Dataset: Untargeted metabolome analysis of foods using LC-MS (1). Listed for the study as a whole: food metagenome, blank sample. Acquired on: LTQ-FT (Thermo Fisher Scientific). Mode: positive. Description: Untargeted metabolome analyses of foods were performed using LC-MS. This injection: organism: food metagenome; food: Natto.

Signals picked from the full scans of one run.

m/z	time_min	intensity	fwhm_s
350.171	29.74	1.1e6	14
380.194	29.76	1.2e6	10
476.230	29.78	8.4e5	10
577.806	29.81	7.6e6	16
951.455	29.81	8.4e5	10
373.244	29.99	1.9e6	14
479.298	30.06	8.5e5	12
468.282	30.08	1.8e6	36
697.304	30.17	1.2e6	36
513.777	30.19	3.5e6	12
558.277	30.19	2.9e6	46
520.293	30.19	9.4e5	9
527.319	30.19	8.4e5	12
385.226	30.28	1.6e6	15
576.288	30.30	8.8e5	13
634.319	30.32	3.6e6	12
433.193	30.32	1.4e6	13
769.407	30.41	9.8e6	67
908.448	30.50	1.0e6	84
348.176	30.61	2.1e6	13
678.277	30.61	8.8e5	11
780.388	30.70	2.1e6	75
449.748	30.74	9.1e5	12
543.277	30.76	1.6e6	47
389.203	30.79	1.4e6	12
295.165	30.81	8.1e5	32
231.170	30.86	1.1e6	8
849.411	30.95	1.2e6	9
396.176	30.95	8.4e5	11
483.730	31.10	1.0e6	16
462.219	31.10	9.8e5	12
533.256	31.13	2.3e6	13
804.389	31.15	1.2e6	11
231.170	31.17	1.2e6	20
433.193	31.21	8.2e5	13
530.236	31.28	1.7e6	12
231.170	31.30	2.2e6	20
518.751	31.33	2.1e6	9
1036.496	31.33	1.1e6	11
897.468	31.37	1.6e6	21
